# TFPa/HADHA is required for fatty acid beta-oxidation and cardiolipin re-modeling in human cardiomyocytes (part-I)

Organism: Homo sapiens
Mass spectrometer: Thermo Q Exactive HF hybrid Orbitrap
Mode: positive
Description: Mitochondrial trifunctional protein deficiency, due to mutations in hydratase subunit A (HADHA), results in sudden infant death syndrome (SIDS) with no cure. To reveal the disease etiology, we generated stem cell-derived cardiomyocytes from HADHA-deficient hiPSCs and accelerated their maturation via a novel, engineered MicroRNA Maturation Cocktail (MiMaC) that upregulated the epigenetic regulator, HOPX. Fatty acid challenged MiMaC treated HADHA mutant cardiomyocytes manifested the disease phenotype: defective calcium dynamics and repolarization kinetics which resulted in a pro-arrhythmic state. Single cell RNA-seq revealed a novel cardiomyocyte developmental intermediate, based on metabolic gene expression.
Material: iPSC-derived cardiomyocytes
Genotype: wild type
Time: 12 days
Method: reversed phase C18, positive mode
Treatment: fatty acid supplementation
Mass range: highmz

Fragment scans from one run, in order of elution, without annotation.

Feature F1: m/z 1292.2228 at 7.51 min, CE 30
(670.6107;100)
(644.5945;55)
(304.2029;8)
(518.4433;2)

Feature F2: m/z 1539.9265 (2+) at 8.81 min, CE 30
(1539.9215;100)
(923.4166;59)
(899.4137;50)
(597.1933;38)
(304.2000;27)
(619.1750;24)
(300.9229;12)
(461.2027;10)
(621.1987;8)
(278.9408;7)
(1771.6361;7)
(119.4759;7)
(468.2017;6)
(1225.7367;6)

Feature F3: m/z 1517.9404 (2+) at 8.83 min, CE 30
(278.9407;100)
(1517.9463;94)
(919.4460;36)
(296.9504;33)
(198.9741;32)
(599.5022;32)
(895.4448;29)
(304.2104;27)
(901.4182;21)
(877.4279;20)
(461.2043;11)
(623.4866;10)
(95.0855;8)
(81.0699;8)

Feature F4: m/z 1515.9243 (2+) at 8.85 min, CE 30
(899.4183;100)
(1515.9225;77)
(597.1954;56)
(461.2042;26)
(619.1778;25)
(278.9411;17)
(1235.6780;9)
(260.9313;9)
(1213.6859;9)
(304.1976;8)
(797.4653;8)
(300.9222;8)
(877.4257;4)
(899.6198;4)

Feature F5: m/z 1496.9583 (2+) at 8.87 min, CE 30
(274.9688;100)
(1496.9584;75)
(600.5074;47)
(599.5050;38)
(897.4564;33)
(898.4697;31)
(95.0853;23)
(81.0698;22)
(874.4618;21)
(278.9401;20)
(873.4641;19)
(256.9584;19)
(601.5075;18)
(624.5051;17)

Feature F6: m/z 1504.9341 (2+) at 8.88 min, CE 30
(278.9402;100)
(899.4222;58)
(597.1989;54)
(895.4470;42)
(599.5044;40)
(461.2038;39)
(1516.9084;38)
(900.4150;38)
(1515.9042;34)
(1493.9266;31)
(304.2004;30)
(296.9514;30)
(198.9744;30)
(1494.9287;27)

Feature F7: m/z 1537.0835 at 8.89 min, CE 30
(88.1121;100)
(599.5009;74)
(304.2078;50)
(710.8515;13)
(884.9874;13)
(109.1006;11)
(248.7908;11)
(92.3285;11)
(924.3135;11)
(703.7465;11)
(81.4210;10)
(81.0696;10)
(529.6174;10)
(695.5864;10)

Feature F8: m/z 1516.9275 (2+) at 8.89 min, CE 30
(1516.9274;100)
(899.4188;67)
(900.4244;54)
(597.1968;48)
(619.1785;27)
(461.2043;26)
(598.1991;17)
(278.9411;16)
(304.2141;11)
(260.9315;10)
(1236.6838;9)
(300.9219;9)
(1214.7130;9)
(620.1808;8)

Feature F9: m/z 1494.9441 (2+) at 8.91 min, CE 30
(1494.9468;100)
(278.9407;91)
(599.5032;83)
(895.4462;44)
(896.4500;41)
(296.9514;37)
(600.5075;36)
(198.9743;35)
(81.0700;27)
(877.4337;24)
(878.4416;23)
(95.0856;22)
(461.2027;19)
(741.4517;12)

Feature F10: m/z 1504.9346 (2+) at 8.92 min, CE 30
(899.4153;100)
(278.9407;94)
(1516.9264;63)
(900.4257;56)
(597.1983;54)
(895.4506;50)
(599.5021;49)
(1515.9294;42)
(1494.9541;38)
(461.2006;38)
(296.9521;37)
(198.9734;35)
(1493.9235;33)
(600.5055;30)

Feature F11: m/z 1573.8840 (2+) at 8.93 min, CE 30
(899.4166;100)
(597.1917;63)
(304.2137;60)
(1515.9144;55)
(1573.8625;52)
(619.1744;41)
(1281.3922;17)
(461.2028;15)
(1121.7815;15)
(1235.6852;14)
(2071.2590;12)
(820.1232;11)
(1448.7859;10)
(1566.7206;10)

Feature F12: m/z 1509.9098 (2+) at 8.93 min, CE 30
(893.4041;100)
(613.1624;51)
(1509.9133;47)
(304.1978;29)
(599.4987;20)
(710.8937;16)
(2969.6406;13)
(911.4294;13)
(360.7324;12)
(2946.5806;11)
(1199.5597;11)
(1711.0270;11)
(125.3046;11)
(2595.7812;11)

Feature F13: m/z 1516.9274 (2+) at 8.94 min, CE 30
(1516.9259;100)
(899.4177;80)
(900.4194;63)
(597.1961;60)
(619.1787;36)
(461.2031;36)
(278.9409;21)
(598.2011;20)
(300.9231;14)
(620.1812;13)
(260.9304;11)
(1236.7026;10)
(198.9742;9)
(462.2091;9)

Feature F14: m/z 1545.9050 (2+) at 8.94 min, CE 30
(899.4154;100)
(597.1938;56)
(1516.9062;51)
(619.1740;33)
(80.9479;22)
(461.2031;20)
(900.4179;17)
(278.9405;15)
(1687.0420;13)
(304.1902;12)
(1457.5161;12)
(2541.3770;11)
(2055.6975;11)
(710.9041;10)

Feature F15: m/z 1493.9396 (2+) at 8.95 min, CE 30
(1493.9431;100)
(278.9406;73)
(895.4462;72)
(599.5024;54)
(877.4333;37)
(296.9508;34)
(198.9741;26)
(81.0699;19)
(95.0856;15)
(461.2018;15)
(741.4445;13)
(597.1910;9)
(93.0700;7)
(600.5127;7)

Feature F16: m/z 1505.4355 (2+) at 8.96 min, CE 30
(278.9406;100)
(597.1995;74)
(899.4153;72)
(1515.9025;62)
(461.2042;59)
(1516.9282;49)
(304.2172;49)
(599.5026;47)
(198.9750;44)
(895.4396;42)
(619.1765;36)
(296.9496;35)
(1493.9124;33)
(1494.9592;24)

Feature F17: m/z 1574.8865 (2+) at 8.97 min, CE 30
(899.4158;100)
(1516.9469;81)
(1574.8933;77)
(900.4178;55)
(304.2205;53)
(597.1905;51)
(461.2026;24)
(1515.9558;20)
(619.1758;20)
(598.2001;18)
(300.9206;16)
(278.9397;16)
(462.2050;13)
(94.2544;13)

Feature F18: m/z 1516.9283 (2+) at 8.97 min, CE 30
(1516.9252;100)
(899.4207;64)
(900.4212;53)
(597.1985;44)
(619.1782;26)
(461.2031;23)
(278.9395;21)
(598.2001;21)
(304.2091;11)
(300.9238;11)
(1236.6821;10)
(260.9308;9)
(620.1820;9)
(198.9756;7)

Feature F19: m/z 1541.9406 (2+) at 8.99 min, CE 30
(1541.9429;100)
(925.4321;53)
(597.1945;48)
(899.4180;43)
(278.9419;20)
(461.2033;19)
(623.2121;18)
(619.1757;11)
(304.1915;10)
(260.9312;8)
(1261.6860;7)
(645.1954;7)
(300.9215;7)
(487.2167;6)

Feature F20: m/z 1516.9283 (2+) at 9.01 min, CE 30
(1516.9280;100)
(899.4171;79)
(900.4194;71)
(597.1951;54)
(461.2031;34)
(619.1843;32)
(598.1982;24)
(304.2042;20)
(278.9418;19)
(300.9236;17)
(620.1844;15)
(198.9733;7)
(260.9310;7)
(797.4724;7)

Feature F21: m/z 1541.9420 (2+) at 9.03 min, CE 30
(1541.9357;100)
(925.4346;52)
(597.1973;43)
(899.4258;41)
(304.2227;28)
(619.1758;28)
(461.2017;20)
(623.2115;18)
(278.9415;9)
(645.1892;9)
(300.9212;8)
(1239.7272;8)
(396.7987;6)
(96.4911;5)

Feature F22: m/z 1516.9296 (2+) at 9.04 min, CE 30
(1516.9297;100)
(899.4162;74)
(597.1935;66)
(900.4191;66)
(304.2037;45)
(461.2047;44)
(278.9402;35)
(619.1719;17)
(620.1827;13)
(1236.7006;13)
(598.1943;12)
(307.8780;12)
(2561.8594;11)
(2932.2397;11)

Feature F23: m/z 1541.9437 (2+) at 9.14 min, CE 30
(1541.9594;100)
(304.2090;57)
(923.4182;52)
(901.4319;49)
(597.1991;48)
(621.1968;37)
(925.4302;20)
(461.2067;18)
(2124.2854;13)
(1867.2085;12)
(784.1154;12)
(1327.4729;12)
(599.2133;11)
(370.5420;11)

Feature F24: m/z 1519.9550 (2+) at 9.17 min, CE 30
(1519.9542;100)
(278.9407;80)
(198.9743;34)
(296.9512;29)
(304.2163;27)
(95.0856;24)
(901.4226;23)
(597.1949;22)
(81.0699;21)
(919.4415;21)
(902.4310;13)
(463.2196;11)
(621.1867;11)
(623.5058;11)

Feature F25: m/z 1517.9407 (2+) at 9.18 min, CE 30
(1517.9442;100)
(899.4192;54)
(901.4312;49)
(597.1979;38)
(619.1759;23)
(461.2030;20)
(278.9404;19)
(599.2090;16)
(304.2274;12)
(260.9294;7)
(621.1942;7)
(304.1912;7)
(1237.6842;5)
(463.2202;5)

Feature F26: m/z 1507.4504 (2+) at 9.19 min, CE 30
(1517.9382;100)
(278.9394;96)
(1495.9299;66)
(461.2030;61)
(304.2207;56)
(901.4200;52)
(599.4961;51)
(597.1940;48)
(296.9514;48)
(1518.9110;44)
(899.4136;29)
(1496.9464;27)
(198.9739;27)
(601.5176;26)

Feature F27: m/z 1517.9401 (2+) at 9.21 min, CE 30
(1517.9413;100)
(899.4196;50)
(901.4304;45)
(597.1949;37)
(619.1788;22)
(599.2142;17)
(461.2027;16)
(278.9422;12)
(304.2075;12)
(621.1971;10)
(300.9239;8)
(1237.7008;4)
(260.9334;4)
(168.6548;4)

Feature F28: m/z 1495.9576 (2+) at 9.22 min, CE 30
(1495.9585;100)
(278.9405;98)
(296.9511;44)
(599.5035;41)
(198.9743;41)
(895.4458;39)
(897.4625;39)
(601.5175;36)
(81.0699;28)
(877.4379;23)
(879.4482;23)
(95.0856;22)
(461.2039;16)
(109.1012;12)

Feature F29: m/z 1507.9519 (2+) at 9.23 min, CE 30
(278.9402;100)
(304.2202;42)
(1518.9198;41)
(1517.9065;39)
(198.9739;36)
(899.4254;32)
(461.2039;31)
(895.4470;31)
(597.1952;31)
(296.9519;19)
(901.4214;18)
(900.4233;17)
(1496.9543;15)
(1495.9465;14)

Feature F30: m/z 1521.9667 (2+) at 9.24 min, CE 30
(1521.9695;100)
(278.9405;89)
(923.4710;40)
(895.4492;40)
(296.9527;36)
(599.5017;30)
(627.5296;29)
(877.4344;25)
(198.9754;21)
(81.0700;18)
(905.4630;17)
(95.0854;14)
(304.2250;11)
(597.1942;9)

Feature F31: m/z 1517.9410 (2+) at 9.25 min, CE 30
(1517.9426;100)
(899.4189;46)
(597.1955;41)
(901.4368;38)
(461.2018;21)
(619.1786;21)
(599.2115;18)
(278.9405;18)
(304.1980;10)
(621.1940;9)
(260.9296;9)
(300.9255;6)
(1237.7021;5)
(198.9753;5)

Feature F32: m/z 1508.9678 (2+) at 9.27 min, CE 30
(278.9406;100)
(304.2067;67)
(296.9509;50)
(198.9740;26)
(274.9686;23)
(599.4978;20)
(81.0702;17)
(597.1982;15)
(2399.8157;15)
(95.0852;14)
(648.7852;14)
(170.5342;14)
(2706.2957;13)
(100.5583;13)

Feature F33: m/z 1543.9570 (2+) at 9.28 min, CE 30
(1543.9646;100)
(597.1981;54)
(899.4144;51)
(927.4510;46)
(625.2267;25)
(461.2032;23)
(619.1754;23)
(304.1994;17)
(278.9403;16)
(647.2057;9)
(300.9235;8)
(1241.7190;6)
(489.2327;6)
(198.9748;5)

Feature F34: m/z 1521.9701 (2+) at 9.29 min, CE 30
(1521.9716;100)
(278.9404;95)
(296.9513;38)
(895.4510;34)
(923.4714;33)
(198.9740;33)
(599.5003;29)
(461.2027;23)
(627.5350;21)
(877.4353;19)
(81.0699;17)
(905.4595;16)
(95.0854;15)
(304.1976;8)

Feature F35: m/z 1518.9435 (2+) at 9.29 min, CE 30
(1518.9436;100)
(901.4359;30)
(899.4186;29)
(900.4167;20)
(902.4414;18)
(597.2003;17)
(304.2091;14)
(278.9403;10)
(461.1982;7)
(599.2037;5)
(300.9249;5)
(619.1792;5)
(621.1923;5)
(598.2025;4)

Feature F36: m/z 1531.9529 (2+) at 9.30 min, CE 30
(597.2013;100)
(899.4100;83)
(304.2107;80)
(1531.9427;62)
(901.4249;59)
(927.4489;58)
(900.4222;34)
(619.1683;25)
(278.9406;24)
(461.2035;24)
(1517.9293;22)
(1544.9325;20)
(1545.9512;20)
(260.9315;19)

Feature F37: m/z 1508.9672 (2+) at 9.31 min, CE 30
(278.9402;100)
(304.2066;84)
(81.0700;25)
(1521.9332;21)
(616.9536;21)
(1495.9552;20)
(1455.4567;20)
(901.4675;20)
(95.0854;19)
(159.8877;18)
(710.9048;18)
(270.4862;18)
(395.3081;17)
(125.5125;16)

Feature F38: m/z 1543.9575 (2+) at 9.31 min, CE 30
(1543.9563;100)
(899.4121;45)
(927.4484;35)
(597.1974;24)
(619.1798;17)
(278.9413;14)
(304.2206;14)
(625.2272;13)
(461.2046;13)
(647.2078;12)
(925.4268;6)
(901.4323;6)
(300.9234;5)
(260.9307;5)

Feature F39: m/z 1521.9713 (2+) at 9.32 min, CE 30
(1521.9722;100)
(278.9406;76)
(198.9744;34)
(296.9504;30)
(895.4462;28)
(923.4747;26)
(627.5394;20)
(599.5024;18)
(304.2063;17)
(877.4319;16)
(81.0701;15)
(905.4625;15)
(95.0855;14)
(461.2034;14)

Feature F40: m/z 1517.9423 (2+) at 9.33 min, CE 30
(1517.9445;100)
(899.4191;58)
(901.4333;42)
(597.1974;30)
(278.9400;22)
(599.2096;19)
(304.1954;18)
(619.1832;15)
(621.1978;9)
(712.4789;8)
(461.2015;8)
(1215.7173;7)
(300.9222;6)
(463.2190;6)

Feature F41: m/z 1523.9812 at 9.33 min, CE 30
(278.9407;100)
(1523.9772;92)
(304.2241;53)
(81.0700;31)
(296.9513;26)
(198.9752;26)
(95.0855;19)
(913.2632;15)
(109.4797;15)
(81.4542;14)
(621.9066;14)
(389.5099;14)
(782.4886;14)
(567.8099;13)

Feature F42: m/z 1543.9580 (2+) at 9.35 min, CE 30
(1543.9534;100)
(597.1942;61)
(927.4462;58)
(899.4261;45)
(619.1780;43)
(461.2043;35)
(304.1930;19)
(925.4230;14)
(278.9401;13)
(901.4260;13)
(625.2299;11)
(260.9296;9)
(300.9232;9)
(1133.7465;8)

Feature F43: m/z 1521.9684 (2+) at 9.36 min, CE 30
(1521.9723;100)
(278.9402;85)
(198.9743;34)
(627.5361;29)
(304.2212;28)
(895.4406;27)
(296.9506;27)
(923.4738;20)
(599.4966;20)
(95.0856;19)
(81.0698;18)
(921.4626;12)
(461.2023;11)
(712.4461;9)

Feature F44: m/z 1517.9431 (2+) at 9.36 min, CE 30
(1517.9432;100)
(901.4324;64)
(899.4161;52)
(597.1947;43)
(304.2320;36)
(304.1879;19)
(621.1870;14)
(278.9395;13)
(619.1837;12)
(463.2256;12)
(198.9735;11)
(2932.3669;11)
(461.2052;10)
(206.1536;10)

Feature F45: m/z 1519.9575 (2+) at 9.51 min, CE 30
(1519.9581;100)
(901.4340;99)
(599.2107;36)
(304.2158;22)
(278.9418;17)
(597.1937;17)
(461.2048;15)
(621.1899;7)
(1217.7269;7)
(463.2200;7)
(899.4077;5)
(710.9044;5)
(1239.6836;5)
(300.9209;5)

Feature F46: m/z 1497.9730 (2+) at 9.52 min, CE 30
(278.9409;100)
(1497.9736;93)
(897.4592;72)
(601.5164;53)
(296.9508;36)
(879.4529;33)
(198.9740;31)
(304.2171;18)
(81.0700;18)
(95.0856;9)
(463.2213;8)
(461.2039;8)
(743.4566;7)
(599.2150;6)

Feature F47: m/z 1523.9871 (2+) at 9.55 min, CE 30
(1523.9801;100)
(278.9396;71)
(296.9516;34)
(198.9747;25)
(923.4689;25)
(627.5319;25)
(897.4521;24)
(905.4576;21)
(601.5157;21)
(304.2287;14)
(95.0856;12)
(81.0699;11)
(304.1886;10)
(109.1010;8)

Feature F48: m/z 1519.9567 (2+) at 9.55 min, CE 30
(901.4340;100)
(1519.9567;96)
(599.2120;52)
(597.1967;33)
(621.1956;30)
(463.2209;25)
(278.9404;22)
(619.1743;20)
(304.2206;15)
(260.9294;14)
(461.2025;7)
(300.9232;7)
(899.4109;6)
(903.4528;6)

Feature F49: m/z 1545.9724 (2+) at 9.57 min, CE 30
(1545.9751;100)
(901.4303;52)
(927.4404;49)
(597.1945;25)
(599.2067;23)
(304.2046;21)
(625.2271;18)
(278.9404;10)
(1265.7172;8)
(489.2323;7)
(300.9210;6)
(929.4545;6)
(621.1967;6)
(899.4091;6)

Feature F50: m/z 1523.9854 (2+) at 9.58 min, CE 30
(278.9401;100)
(1523.9818;82)
(198.9744;45)
(296.9513;44)
(81.0699;29)
(897.4518;28)
(95.0854;24)
(627.5350;23)
(923.4714;22)
(601.5192;21)
(304.2201;21)
(879.4445;11)
(905.4589;10)
(743.4555;9)

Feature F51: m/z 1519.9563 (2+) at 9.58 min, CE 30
(1519.9565;100)
(901.4316;85)
(599.2068;26)
(597.1935;23)
(621.1949;17)
(463.2191;16)
(278.9407;15)
(899.4169;15)
(619.1750;8)
(304.1885;6)
(300.9223;6)
(198.9740;6)
(903.4471;5)
(461.2021;5)

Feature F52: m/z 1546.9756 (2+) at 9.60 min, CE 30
(1546.9677;100)
(901.4257;32)
(304.2097;31)
(927.4477;29)
(902.4309;27)
(928.4466;23)
(597.2014;12)
(461.1988;10)
(300.9233;9)
(900.4201;8)
(1570.1381;7)
(626.2338;7)
(278.9405;7)
(665.0714;7)

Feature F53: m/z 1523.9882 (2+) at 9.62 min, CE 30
(278.9403;100)
(1523.9906;94)
(627.5342;52)
(198.9744;44)
(296.9510;38)
(897.4559;32)
(923.4799;29)
(95.0852;28)
(628.5382;26)
(81.0699;23)
(601.5178;21)
(905.4647;15)
(304.1943;15)
(879.4420;14)

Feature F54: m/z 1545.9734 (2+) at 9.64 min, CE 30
(1545.9712;100)
(901.4265;47)
(927.4513;39)
(304.2151;27)
(597.1952;19)
(278.9398;11)
(899.4095;9)
(625.2295;9)
(599.2191;8)
(929.4670;7)
(621.1940;6)
(198.9749;6)
(461.2035;6)
(80.7933;5)

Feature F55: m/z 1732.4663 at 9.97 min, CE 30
(877.7250;100)
(878.7287;86)
(304.2180;23)
(904.7314;16)
(903.7344;16)
(95.0856;6)
(713.7839;6)
(81.0698;5)
(597.4884;5)
(134.1777;4)
(142.3646;4)
(124.3835;4)
(304.3719;4)
(86.2549;4)

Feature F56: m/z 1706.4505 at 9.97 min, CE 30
(878.7319;100)
(877.7294;92)
(851.7098;58)
(852.7106;47)
(304.2244;17)
(81.0700;9)
(1118.4971;8)
(1123.6090;8)
(89.6277;7)
(837.7861;7)
(829.3050;7)
(710.7820;7)
(521.6699;7)
(393.1552;7)

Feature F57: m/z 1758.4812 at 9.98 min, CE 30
(903.7435;100)
(904.7439;100)
(877.7239;82)
(878.7263;80)
(304.2123;35)
(623.4968;9)
(81.0701;8)
(95.0851;7)
(622.4735;7)
(117.8957;6)
(125.8513;6)
(409.2816;6)
(88.2213;6)
(258.9310;6)

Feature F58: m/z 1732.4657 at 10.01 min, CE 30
(877.7239;100)
(878.7285;99)
(904.7497;25)
(903.7451;22)
(304.1983;14)
(852.7077;14)
(851.7050;11)
(598.4844;5)
(95.0854;4)
(81.0695;3)
(205.5575;3)
(907.1679;3)
(597.4844;3)
(792.8613;3)

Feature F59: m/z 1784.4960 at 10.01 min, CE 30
(904.7443;100)
(903.7404;96)
(304.2194;19)
(601.5156;8)
(623.5030;8)
(624.5021;7)
(1365.2445;5)
(904.5584;5)
(183.4842;5)
(710.7703;5)
(145.9170;4)
(95.0855;4)
(227.1542;4)
(139.7088;4)

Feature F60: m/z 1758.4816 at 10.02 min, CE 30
(903.7411;100)
(877.7253;99)
(904.7457;95)
(878.7268;91)
(304.2025;18)
(623.5053;7)
(621.4862;7)
(601.5222;5)
(575.5069;5)
(710.7849;5)
(904.5608;4)
(1240.2477;4)
(765.3594;4)
(77.7525;3)

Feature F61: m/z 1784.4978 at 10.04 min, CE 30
(904.7433;100)
(903.7435;99)
(304.1941;12)
(622.4834;5)
(930.7715;4)
(1626.5380;4)
(1210.8662;4)
(252.8920;4)
(621.4911;4)
(118.8285;4)
(162.0694;4)
(156.3284;4)
(228.3160;4)
(216.4018;4)

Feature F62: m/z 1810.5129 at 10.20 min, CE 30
(930.7615;100)
(955.7742;89)
(903.7363;80)
(956.7676;71)
(904.7342;68)
(929.7448;68)
(304.2227;46)
(877.7228;44)
(878.7225;24)
(710.8273;17)
(270.9297;15)
(350.3160;13)
(89.6598;13)
(535.9188;12)

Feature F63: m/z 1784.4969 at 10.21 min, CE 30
(903.7421;100)
(904.7454;90)
(930.7620;90)
(929.7544;77)
(878.7249;54)
(877.7308;52)
(304.2125;36)
(713.8447;9)
(621.4800;6)
(76.1408;6)
(212.7507;5)
(127.4405;5)
(135.4807;5)
(667.1919;5)

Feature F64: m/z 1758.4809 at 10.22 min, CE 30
(904.7462;100)
(878.7295;90)
(877.7260;88)
(903.7427;71)
(304.1993;26)
(622.4872;10)
(710.7707;9)
(621.4833;8)
(1569.1150;7)
(865.7831;6)
(1738.2709;6)
(188.6203;6)
(511.3879;6)
(95.0855;6)

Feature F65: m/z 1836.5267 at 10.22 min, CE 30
(955.7693;100)
(930.7656;99)
(956.7763;94)
(904.7400;90)
(929.7584;70)
(903.7375;60)
(304.2197;38)
(324.3797;11)
(298.6399;11)
(397.1243;10)
(218.7808;10)
(137.6176;10)
(874.3675;9)
(248.0716;9)

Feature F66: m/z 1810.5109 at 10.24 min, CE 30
(904.7447;100)
(930.7589;100)
(929.7568;91)
(903.7383;79)
(956.7774;35)
(955.7657;23)
(304.1913;9)
(878.7244;9)
(647.5032;8)
(877.7159;7)
(81.0700;6)
(223.5711;6)
(92.4076;5)
(99.4531;4)

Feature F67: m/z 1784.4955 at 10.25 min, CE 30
(904.7455;100)
(903.7418;99)
(930.7570;50)
(877.7277;40)
(929.7599;38)
(878.7338;34)
(304.2248;22)
(621.4901;13)
(647.5006;9)
(648.5052;7)
(599.5076;6)
(875.4283;5)
(765.2417;5)
(190.2373;4)

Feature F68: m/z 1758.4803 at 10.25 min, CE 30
(877.7266;100)
(904.7452;97)
(878.7272;85)
(903.7411;77)
(304.2290;16)
(304.1894;11)
(95.0853;9)
(710.8057;8)
(1737.8510;7)
(370.1702;6)
(80.6397;6)
(73.8398;6)
(74.2708;5)

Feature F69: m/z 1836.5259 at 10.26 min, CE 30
(929.7617;100)
(930.7592;88)
(956.7768;57)
(955.7732;55)
(304.2173;48)
(903.7311;37)
(904.7363;29)
(304.1797;12)
(713.7020;11)
(365.1483;9)
(379.8899;8)
(149.1315;8)
(621.4865;7)
(73.7967;7)

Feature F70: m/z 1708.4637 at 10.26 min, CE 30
(904.7462;100)
(903.7361;79)
(930.7521;59)
(304.2224;46)
(929.7510;37)
(304.1838;15)
(828.7136;14)
(599.5014;12)
(198.1010;11)
(710.7606;11)
(277.2822;10)
(235.7011;10)
(208.6508;9)
(103.0652;9)

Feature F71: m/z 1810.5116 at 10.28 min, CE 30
(930.7563;100)
(929.7623;78)
(903.7457;77)
(904.7393;70)
(304.1910;13)
(710.7427;10)
(1112.1113;8)
(1771.9150;8)
(162.4679;8)
(743.5761;8)
(808.3611;8)
(168.2813;7)
(862.8160;7)
(956.7429;7)

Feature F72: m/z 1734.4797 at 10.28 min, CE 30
(930.7610;100)
(929.7585;92)
(904.7389;32)
(304.1996;27)
(903.7341;25)
(956.7642;13)
(625.5147;8)
(828.7076;8)
(647.4955;8)
(827.7120;8)
(1148.5989;7)
(1399.2312;7)
(227.7022;6)
(106.8480;6)

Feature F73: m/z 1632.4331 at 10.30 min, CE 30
(828.7200;100)
(827.7001;94)
(304.2065;78)
(1615.7985;16)
(319.3402;16)
(230.8106;15)
(278.4951;14)
(153.8441;13)
(74.8010;12)

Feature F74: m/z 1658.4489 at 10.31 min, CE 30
(854.7257;100)
(853.7233;91)
(827.7119;59)
(828.7170;44)
(304.1921;35)
(713.7860;14)
(260.6950;7)
(296.6177;7)
(361.1131;7)
(967.9307;6)
(157.6886;6)
(179.5966;6)
(147.6856;6)
(103.2619;6)

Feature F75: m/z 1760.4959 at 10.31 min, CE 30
(930.7598;100)
(929.7533;81)
(854.7374;33)
(304.2160;32)
(956.7656;30)
(853.7220;26)
(955.7632;20)
(854.8919;6)
(713.6834;6)
(81.0699;6)
(1058.4899;5)
(507.7088;5)
(312.6447;5)
(95.0725;4)

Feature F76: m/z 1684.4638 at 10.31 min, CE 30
(854.7302;100)
(853.7263;99)
(304.2101;27)
(879.7368;26)
(880.7400;12)
(506.1548;7)
(220.5396;7)
(144.3102;7)
(121.2859;6)
(924.9525;6)
(103.5358;6)
(1023.3084;6)
(153.9790;6)
(118.5682;6)

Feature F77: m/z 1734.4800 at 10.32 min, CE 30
(930.7576;100)
(929.7562;89)
(903.7390;55)
(904.7357;42)
(304.1903;40)
(304.2329;16)
(997.8853;13)
(1378.8450;11)
(827.7094;11)
(912.1763;10)
(105.1921;9)
(159.5778;9)
(281.0144;9)
(377.4002;8)

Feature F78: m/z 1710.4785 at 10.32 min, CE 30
(880.7426;100)
(879.7407;94)
(853.7245;69)
(854.7290;65)
(304.2104;23)
(597.4841;8)
(81.0702;6)
(95.0852;5)
(575.5020;5)
(599.5040;5)
(1480.6267;5)
(930.9767;4)
(294.0293;4)
(184.2332;4)

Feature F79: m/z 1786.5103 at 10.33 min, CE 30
(930.7607;100)
(929.7550;76)
(956.7734;57)
(955.7601;50)
(880.7370;40)
(304.2192;38)
(879.7310;29)
(853.7179;14)
(672.6998;10)
(713.8808;9)
(854.7230;9)
(244.0803;8)
(112.9753;8)
(719.6960;8)

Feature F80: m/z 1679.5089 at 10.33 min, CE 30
(575.5023;100)
(304.1878;66)
(304.2293;63)
(576.5085;51)
(713.7379;36)
(901.5677;34)
(551.5037;29)
(81.0702;25)
(171.3092;25)
(105.3377;24)
(77.1493;23)
(112.4418;23)
(303.7090;23)
(127.8365;22)

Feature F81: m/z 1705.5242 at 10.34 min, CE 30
(575.5006;100)
(576.5062;55)
(304.2209;47)
(577.5197;47)
(95.0853;45)
(551.5007;25)
(81.0700;24)
(601.5187;24)
(578.5166;20)
(109.1008;19)
(83.0859;15)
(602.5176;15)
(143.7894;13)
(723.7604;12)

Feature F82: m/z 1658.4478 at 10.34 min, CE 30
(853.7280;100)
(854.7304;100)
(827.7151;48)
(828.7075;44)
(304.2208;38)
(597.4896;9)
(279.2767;8)
(1168.9614;8)
(118.3977;8)
(1016.6776;8)
(713.5876;8)
(81.0703;8)
(112.6932;7)
(163.8899;7)

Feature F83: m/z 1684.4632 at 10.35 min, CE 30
(853.7250;100)
(854.7283;100)
(879.7427;23)
(880.7438;23)
(827.7114;7)
(597.4822;7)
(828.7162;7)
(304.2068;6)
(81.0700;5)
(575.5009;4)
(95.0856;4)
(598.4860;4)
(94.8543;4)
(94.9661;3)

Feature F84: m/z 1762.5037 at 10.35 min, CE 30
(905.7568;100)
(879.7422;78)
(930.7599;15)
(623.5002;11)
(304.1936;9)
(929.7532;9)
(601.5175;8)
(931.7643;7)
(597.4815;4)
(854.7159;3)
(95.0854;3)
(81.0700;3)
(853.7291;3)
(100.6362;3)

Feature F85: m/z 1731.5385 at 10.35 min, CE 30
(601.5212;100)
(575.5024;96)
(577.5151;68)
(602.5175;56)
(95.0851;51)
(304.2115;50)
(576.5012;48)
(81.0700;45)
(603.5319;27)
(109.1006;22)
(578.5182;22)
(83.0856;20)
(710.8167;17)
(601.6114;15)

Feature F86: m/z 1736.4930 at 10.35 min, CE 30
(879.7403;100)
(880.7430;96)
(906.7588;25)
(905.7560;25)
(854.7281;17)
(853.7253;17)
(81.0700;7)
(597.4837;6)
(623.4995;6)
(575.5016;5)
(304.1963;5)
(95.0854;5)
(599.4979;4)
(624.5094;4)

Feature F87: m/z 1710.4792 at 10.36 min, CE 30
(880.7435;100)
(879.7402;98)
(854.7278;77)
(853.7253;74)
(597.4834;14)
(575.5037;9)
(95.0857;8)
(81.0699;8)
(623.4986;4)
(304.2092;4)
(599.4989;4)
(598.4877;4)
(906.7595;4)
(576.5068;4)

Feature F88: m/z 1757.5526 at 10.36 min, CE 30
(601.5193;100)
(304.2087;42)
(602.5172;39)
(575.5007;28)
(603.5355;18)
(95.0855;18)
(577.5168;18)
(81.0698;15)
(109.1016;13)
(604.5420;11)
(116.4031;10)
(693.6719;9)
(421.9519;9)
(324.9696;9)

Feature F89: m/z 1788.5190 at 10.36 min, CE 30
(905.7565;100)
(304.2225;14)
(931.7654;8)
(623.5001;6)
(930.7573;6)
(702.1541;5)
(202.4110;4)
(694.6843;4)
(89.2933;4)
(414.7784;4)
(104.8182;3)
(600.1318;3)
(134.5532;3)
(71.8036;3)

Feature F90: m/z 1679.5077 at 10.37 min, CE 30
(575.4972;100)
(304.2155;92)
(95.0854;23)
(576.5112;22)
(551.5054;22)
(1652.7030;21)
(710.7568;21)
(1301.5282;20)
(201.6592;20)
(92.5153;19)
(978.6205;19)
(101.3648;18)
(134.8130;18)
(396.7586;18)

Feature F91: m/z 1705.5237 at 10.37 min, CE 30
(575.5016;100)
(577.5194;62)
(576.5089;50)
(601.5253;37)
(551.5073;36)
(304.2068;35)
(81.0697;32)
(95.0853;30)
(578.5192;22)
(552.5045;20)
(109.1007;12)
(602.5256;12)
(83.0855;11)
(71.0854;10)
